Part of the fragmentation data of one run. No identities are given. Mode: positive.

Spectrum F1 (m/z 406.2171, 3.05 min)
BEGIN PEAKS
119.0721|7
133.0847|14
197.0350|8
202.9547|10
239.0632|6
241.0839|6
242.1319|8
262.1305|6
317.1181|10
322.0774|6
324.9774|6
341.1139|6
404.2532|6
406.2159|100
END PEAKS

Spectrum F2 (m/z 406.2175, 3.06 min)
BEGIN PEAKS
135.0477|5
166.0947|9
177.1113|5
215.0359|4
234.0895|4
254.1553|4
319.0856|4
319.1153|4
356.1122|4
359.0556|4
395.2384|4
404.1725|4
404.2021|14
406.2165|100
END PEAKS

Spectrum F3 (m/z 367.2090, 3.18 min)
BEGIN PEAKS
119.0862|7
149.0953|4
175.1552|4
176.0790|5
251.1251|19
293.1366|5
309.1660|6
310.1712|4
330.1776|5
337.2968|4
347.1809|4
349.2003|4
365.1961|22
367.2112|100
END PEAKS

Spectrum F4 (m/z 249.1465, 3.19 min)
BEGIN PEAKS
143.1066|7
158.9803|7
190.0999|9
191.0264|7
197.0681|10
215.0282|9
215.0975|8
228.8687|8
229.1053|8
231.0413|7
238.1006|10
239.1208|7
240.1221|8
249.1429|100
END PEAKS

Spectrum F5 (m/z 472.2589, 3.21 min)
BEGIN PEAKS
135.0125|9
144.0746|7
181.0507|7
209.0575|8
209.0748|7
210.1047|8
278.0847|8
325.1237|7
367.1887|8
428.0571|7
432.6909|8
461.2736|8
469.7457|21
472.2583|100
END PEAKS

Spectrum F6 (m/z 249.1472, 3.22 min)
BEGIN PEAKS
109.0232|6
123.0791|6
173.0943|7
174.0761|10
175.1044|6
179.0825|8
183.0198|7
186.0021|7
192.0939|8
195.0992|9
202.1145|8
205.0895|9
218.0845|8
249.1469|100
END PEAKS

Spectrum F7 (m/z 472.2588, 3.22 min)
BEGIN PEAKS
117.0695|8
124.0781|9
191.0904|10
210.1313|11
249.1456|9
296.1756|10
315.1303|9
317.1087|11
366.1658|9
436.0680|10
469.2811|13
469.7456|9
470.2520|12
472.2533|100
END PEAKS

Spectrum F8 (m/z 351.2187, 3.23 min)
BEGIN PEAKS
109.0610|62
110.1107|51
179.0638|43
194.0782|39
200.0432|48
235.0981|100
241.0835|45
277.0977|86
291.1607|39
303.0862|54
312.1800|55
318.9381|42
333.2034|62
349.1774|59
END PEAKS

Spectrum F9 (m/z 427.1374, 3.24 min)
BEGIN PEAKS
99.0412|8
149.0677|8
175.1287|10
177.1040|10
206.0172|11
222.9470|9
229.1197|10
320.1277|9
335.1231|12
399.1614|10
405.1986|9
425.2067|25
425.2575|9
427.1350|100
END PEAKS

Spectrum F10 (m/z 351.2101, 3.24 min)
BEGIN PEAKS
146.0574|8
197.1277|9
205.0702|9
235.0914|49
255.0793|10
277.1109|12
283.0844|11
297.1799|10
329.0609|12
329.1446|8
333.1981|13
349.1684|11
349.1981|12
351.2123|100
END PEAKS

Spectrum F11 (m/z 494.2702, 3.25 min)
BEGIN PEAKS
89.0570|18
149.0564|10
153.0832|10
197.1157|10
199.9384|10
251.0707|9
265.1364|13
286.0396|10
296.1115|9
320.6898|11
326.1909|10
446.1532|10
491.2556|20
494.2696|100
END PEAKS

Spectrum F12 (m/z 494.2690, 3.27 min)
BEGIN PEAKS
181.0467|8
188.1013|8
232.1350|7
246.0687|8
253.1005|10
282.9997|9
408.9426|8
409.1481|8
429.2536|9
437.7076|7
461.2570|12
491.2630|11
492.2293|8
494.2748|100
END PEAKS

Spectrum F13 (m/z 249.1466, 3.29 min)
BEGIN PEAKS
114.0480|6
146.9939|5
153.0074|6
185.0926|5
188.0702|7
193.0801|7
217.0181|7
220.9325|9
226.1160|5
227.1222|5
237.0314|5
238.0423|7
243.0853|8
249.1459|100
END PEAKS

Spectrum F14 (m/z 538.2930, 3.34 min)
BEGIN PEAKS
165.1005|10
172.0663|9
240.1192|9
259.0937|9
320.9905|8
336.2177|9
354.2074|8
372.6758|9
415.0172|9
458.1227|10
527.8043|8
535.2842|22
535.7910|10
538.3005|100
END PEAKS

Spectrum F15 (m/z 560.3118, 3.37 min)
BEGIN PEAKS
181.0487|7
188.1029|6
221.0908|6
264.0176|5
311.1747|6
360.2046|6
379.1866|7
441.1659|8
475.1937|6
557.1860|5
557.2682|6
557.8277|6
558.2896|11
560.3109|100
END PEAKS

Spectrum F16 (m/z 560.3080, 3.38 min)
BEGIN PEAKS
89.0581|6
127.0746|6
144.9562|5
169.0266|8
215.0470|5
217.1122|5
245.0803|7
315.0295|6
389.1335|6
413.7707|6
433.1893|6
549.3156|17
549.8018|8
560.3123|100
END PEAKS

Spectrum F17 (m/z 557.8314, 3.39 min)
BEGIN PEAKS
125.0608|65
137.0604|67
153.0536|69
177.1102|67
188.1034|69
192.0903|65
209.0564|71
349.0348|85
359.9532|69
407.2124|83
531.1000|73
542.2473|100
543.6188|69
555.2855|94
END PEAKS

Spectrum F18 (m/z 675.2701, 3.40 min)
BEGIN PEAKS
151.0396|100
152.0355|16
169.0485|14
179.0845|11
181.0493|47
199.0627|10
219.1023|11
295.1322|12
313.0924|80
314.0975|24
327.1396|18
331.1617|14
477.2888|13
568.7321|11
END PEAKS

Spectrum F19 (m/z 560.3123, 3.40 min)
BEGIN PEAKS
89.0585|20
131.0794|10
133.0824|24
161.1054|11
167.0697|10
177.1099|10
179.0834|10
188.1135|9
221.1274|16
303.0719|10
363.9853|10
440.1501|10
557.2869|12
560.3088|100
END PEAKS

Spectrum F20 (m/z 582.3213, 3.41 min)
BEGIN PEAKS
133.0841|7
134.0904|6
175.0862|6
184.0756|11
211.0776|6
247.0954|6
254.1475|6
298.1754|9
307.1950|7
365.1584|6
486.1500|6
579.3132|10
579.8467|7
582.3233|100
END PEAKS

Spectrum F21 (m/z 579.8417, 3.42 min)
BEGIN PEAKS
89.0585|43
134.1028|37
184.0752|45
230.1078|34
233.0752|34
318.0618|38
325.0252|42
485.1147|42
493.1011|44
556.1801|35
567.2514|47
571.3326|100
571.3840|34
577.3459|46
END PEAKS

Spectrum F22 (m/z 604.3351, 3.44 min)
BEGIN PEAKS
127.0363|6
133.0973|6
192.0808|7
210.1283|6
254.9700|7
289.1024|6
304.0741|6
369.1254|6
395.2413|7
457.2689|6
519.0914|9
601.8337|6
602.3030|9
604.3337|100
END PEAKS

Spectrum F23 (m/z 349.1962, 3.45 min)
BEGIN PEAKS
85.0763|7
99.0395|5
111.0419|5
139.0724|6
197.1431|8
237.1143|9
241.0642|6
313.1705|5
313.2415|5
320.1046|6
327.0532|6
333.2010|7
347.2850|7
349.1989|100
END PEAKS

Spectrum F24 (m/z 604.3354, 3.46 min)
BEGIN PEAKS
87.0448|7
89.0571|15
133.0864|7
185.0450|12
199.0440|9
203.1063|7
268.1580|8
301.1331|8
305.0669|10
584.2973|8
593.3383|9
601.2379|8
602.3655|13
604.3392|100
END PEAKS

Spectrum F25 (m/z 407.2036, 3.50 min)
BEGIN PEAKS
107.0691|8
142.0595|7
158.0918|9
164.0685|7
219.0271|7
251.1292|29
261.1418|9
313.1802|8
346.0280|9
360.0442|7
364.9061|7
389.1959|21
405.1862|14
407.2053|100
END PEAKS

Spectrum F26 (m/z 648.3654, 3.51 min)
BEGIN PEAKS
89.0637|7
175.0890|8
291.1976|6
305.0587|5
317.7098|6
363.1774|6
610.1942|6
637.3566|8
637.8732|6
645.3474|8
645.8734|14
646.3558|14
646.3997|6
648.3589|100
END PEAKS

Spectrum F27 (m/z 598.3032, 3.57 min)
BEGIN PEAKS
184.0731|99
185.0807|9
225.1093|9
227.0066|6
267.0461|6
426.1818|6
490.3303|7
500.1347|6
526.1812|6
549.9280|7
577.1206|6
595.3119|13
595.3463|17
598.2985|100
END PEAKS

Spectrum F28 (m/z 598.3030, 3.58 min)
BEGIN PEAKS
181.0693|10
184.0745|90
253.1764|8
263.0742|11
306.1112|9
411.2043|9
417.1586|9
485.9951|11
537.2851|9
553.3367|9
595.2187|10
595.3085|13
595.3457|23
598.2974|100
END PEAKS

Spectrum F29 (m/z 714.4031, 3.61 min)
BEGIN PEAKS
133.0851|14
219.1207|11
271.0847|11
311.0519|12
347.0081|17
375.1137|12
479.2321|11
551.1780|12
553.5249|11
604.1729|11
703.4042|13
711.3937|22
711.9084|18
714.4095|100
END PEAKS

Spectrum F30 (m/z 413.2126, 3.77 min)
BEGIN PEAKS
95.0877|9
172.0429|9
199.1252|14
204.0504|8
235.1092|8
247.9377|12
262.0687|8
323.2036|8
334.2474|8
360.1131|8
405.1218|8
411.2054|9
411.2651|13
413.2130|100
END PEAKS

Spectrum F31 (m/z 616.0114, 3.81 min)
BEGIN PEAKS
165.0528|44
182.9698|48
203.9642|45
243.9384|71
246.9237|73
280.1235|49
291.9413|53
311.9464|64
357.0277|53
414.0095|52
434.9335|59
540.0011|100
558.0203|48
614.3635|63
END PEAKS

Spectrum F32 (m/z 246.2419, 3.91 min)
BEGIN PEAKS
170.9935|6
173.0175|6
189.0064|7
189.0515|5
222.0293|7
225.0439|5
228.0972|6
246.2441|100
END PEAKS

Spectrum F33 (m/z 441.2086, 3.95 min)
BEGIN PEAKS
119.0854|6
121.0648|7
147.1221|8
241.0135|7
241.1040|7
255.0816|8
261.0809|9
297.1231|11
308.9864|6
317.1677|7
345.0170|6
411.2471|10
439.2224|12
441.2124|100
END PEAKS

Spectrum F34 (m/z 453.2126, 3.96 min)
BEGIN PEAKS
185.0455|7
223.1330|8
251.1322|10
251.1574|7
263.0840|10
268.0823|7
309.1606|9
317.1927|7
335.1912|11
418.0321|9
450.2538|10
451.1946|9
451.2705|70
453.2089|100
END PEAKS

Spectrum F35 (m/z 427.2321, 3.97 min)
BEGIN PEAKS
99.0820|9
121.0677|9
130.0629|11
135.0807|12
169.0856|9
187.0139|8
239.0268|10
261.0172|9
288.1257|9
327.1442|9
383.6685|8
425.1608|8
425.2309|14
427.2342|100
END PEAKS

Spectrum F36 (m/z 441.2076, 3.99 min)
BEGIN PEAKS
183.1205|8
188.9129|10
217.0766|12
227.0514|8
265.0786|9
275.1559|11
292.9542|8
295.2169|10
303.0246|10
359.2745|8
437.1486|11
439.2166|17
439.2466|17
441.2092|100
END PEAKS

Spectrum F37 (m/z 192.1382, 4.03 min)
BEGIN PEAKS
100.0745|10
103.9974|8
105.0454|7
105.0714|5
119.0464|26
124.9522|5
127.0749|8
135.0428|6
149.0982|5
168.0569|8
169.9941|8
170.0586|7
171.0798|9
192.1406|100
END PEAKS

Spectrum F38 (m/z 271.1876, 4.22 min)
BEGIN PEAKS
132.0848|3
134.9918|2
140.1405|3
141.0921|4
160.1326|3
167.1130|4
174.9912|5
201.1313|3
211.0010|3
230.0187|2
248.1498|3
257.1611|3
261.0845|3
271.1881|100
END PEAKS

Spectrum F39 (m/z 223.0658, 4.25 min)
BEGIN PEAKS
122.1039|20
151.0322|23
175.0269|20
176.9966|16
184.9996|17
191.0000|33
192.8007|10
205.0867|12
205.1189|14
207.0219|21
209.0094|16
211.2633|18
219.0011|11
223.0638|100
END PEAKS

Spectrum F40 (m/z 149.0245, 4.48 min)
BEGIN PEAKS
88.9529|7
111.0356|6
121.0275|18
133.0045|5
135.0710|4
149.0227|100
END PEAKS

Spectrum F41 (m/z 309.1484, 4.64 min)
BEGIN PEAKS
133.0613|13
134.0604|8
162.1040|9
174.0610|8
178.0500|8
229.0497|8
229.0844|13
253.1862|9
255.1060|8
267.0966|14
273.0619|7
291.1957|10
299.1614|10
309.1500|100
END PEAKS

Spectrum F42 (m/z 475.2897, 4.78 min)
BEGIN PEAKS
235.0739|9
255.0551|6
257.1301|8
264.0808|6
293.1026|9
354.9857|8
359.2585|9
399.1617|10
433.0290|10
437.3369|10
445.6598|6
459.2790|6
473.2539|15
475.2859|100
END PEAKS

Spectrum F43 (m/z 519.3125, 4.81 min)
BEGIN PEAKS
129.0526|9
151.0654|10
193.1048|13
215.1475|8
249.1241|16
324.1290|8
363.2150|10
442.7477|11
484.3288|9
491.0348|10
512.2318|9
517.3277|29
517.4081|10
519.3159|100
END PEAKS

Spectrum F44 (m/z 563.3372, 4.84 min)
BEGIN PEAKS
171.1021|10
227.1265|19
243.1187|9
276.1498|11
355.2070|12
373.2292|11
387.2329|11
480.7090|10
525.3165|18
543.3162|23
561.2687|12
561.3430|17
561.3616|20
563.3408|100
END PEAKS

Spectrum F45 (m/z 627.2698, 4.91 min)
BEGIN PEAKS
135.0818|14
140.0111|10
189.0486|12
227.0574|11
245.0602|16
322.1936|11
341.2173|11
346.9348|11
424.3621|18
453.1860|13
576.3098|10
624.0283|100
625.3068|17
627.2620|84
END PEAKS

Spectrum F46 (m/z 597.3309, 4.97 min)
BEGIN PEAKS
155.1068|11
227.1257|19
227.1531|7
250.1123|7
298.0641|6
313.6989|7
351.2132|7
409.2227|12
415.2349|10
447.0574|9
478.1854|7
595.2697|9
595.3441|23
597.3254|100
END PEAKS

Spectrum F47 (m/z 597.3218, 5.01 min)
BEGIN PEAKS
97.0995|8
171.0973|10
227.0426|8
243.0014|9
252.0372|9
409.2115|20
410.2440|10
415.2321|12
428.1839|11
437.2025|18
479.2550|10
483.9604|10
595.3741|10
597.3248|100
END PEAKS

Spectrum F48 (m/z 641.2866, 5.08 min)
BEGIN PEAKS
215.0575|13
245.0651|14
259.1529|12
263.0778|16
264.0829|21
339.0137|15
415.1067|12
415.1437|12
416.1635|13
453.1777|43
467.1544|14
600.5430|15
639.3904|15
641.2890|100
END PEAKS

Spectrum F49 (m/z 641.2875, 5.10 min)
BEGIN PEAKS
189.1411|10
209.1219|9
227.0609|11
227.1305|18
263.0746|32
301.0993|16
453.1892|23
462.6561|9
487.2539|10
530.0278|9
531.2576|10
566.4373|11
592.9979|10
641.2818|100
END PEAKS

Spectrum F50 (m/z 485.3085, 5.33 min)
BEGIN PEAKS
97.0659|4
107.0829|4
149.1268|4
203.0492|4
218.1084|4
227.1307|4
262.0569|4
385.1775|4
406.1268|4
406.1960|4
419.1700|4
461.2332|4
483.3374|7
485.3129|100
END PEAKS

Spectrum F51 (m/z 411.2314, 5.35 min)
BEGIN PEAKS
130.0787|72
133.0536|57
156.0361|62
165.0662|95
174.9891|70
179.0323|88
197.0910|55
224.0509|60
234.9879|70
237.0745|57
297.0852|65
394.7362|100
399.0233|68
402.1433|88
END PEAKS

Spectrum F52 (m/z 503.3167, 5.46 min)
BEGIN PEAKS
97.1009|8
133.1022|9
189.1635|9
249.0734|9
253.8235|8
295.2263|9
317.2200|9
360.1696|9
385.7159|11
443.7370|11
453.3367|10
469.1646|9
501.2771|13
503.3202|100
END PEAKS

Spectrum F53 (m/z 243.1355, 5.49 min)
BEGIN PEAKS
83.0834|10
149.1363|8
170.9959|7
182.0863|11
192.0593|5
206.9840|7
209.1597|5
231.1106|9
243.1355|100
END PEAKS

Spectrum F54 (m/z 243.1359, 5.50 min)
BEGIN PEAKS
85.0650|8
109.0641|6
133.0647|7
143.0472|5
165.0296|5
176.1225|9
187.0334|8
201.0034|7
213.0143|7
220.0809|6
224.0993|8
226.1801|6
228.1095|10
243.1350|100
END PEAKS

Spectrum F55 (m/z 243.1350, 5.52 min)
BEGIN PEAKS
113.9605|8
150.9760|7
158.9435|9
196.0144|6
200.9773|7
219.0047|6
243.1358|100
END PEAKS

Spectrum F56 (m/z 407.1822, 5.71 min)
BEGIN PEAKS
117.0881|7
173.0998|6
256.1040|8
293.2076|6
295.0004|6
319.6559|7
352.1447|6
359.1002|6
371.1748|7
374.0566|7
376.7638|7
384.1808|7
387.0084|11
407.1816|100
END PEAKS

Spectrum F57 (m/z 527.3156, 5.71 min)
BEGIN PEAKS
95.0912|9
111.1171|7
168.0666|7
173.0954|9
189.0650|7
224.8672|9
233.0253|9
253.0302|8
371.2486|8
394.1639|9
401.1589|7
406.6908|7
433.1459|7
527.3225|100
END PEAKS

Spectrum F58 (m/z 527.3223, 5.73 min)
BEGIN PEAKS
188.1080|9
245.0680|11
297.2397|8
306.6898|10
327.2505|8
426.9396|9
429.6778|8
451.5445|8
470.8225|9
497.9768|9
507.3097|9
525.2648|10
525.3256|11
527.3209|100
END PEAKS

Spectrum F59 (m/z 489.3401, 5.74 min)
BEGIN PEAKS
135.0765|13
170.0510|10
187.0898|9
213.1127|10
300.2163|11
303.1247|10
338.1575|9
375.0075|9
383.1516|11
405.1710|8
419.1827|17
434.2206|8
487.3539|17
489.3343|100
END PEAKS

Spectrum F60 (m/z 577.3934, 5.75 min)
BEGIN PEAKS
171.1062|9
207.1031|10
227.1169|10
247.2453|12
259.0811|13
277.0808|9
278.1017|13
355.0052|8
368.2675|10
374.9695|8
523.0179|9
523.2838|9
575.3320|20
577.3919|100
END PEAKS
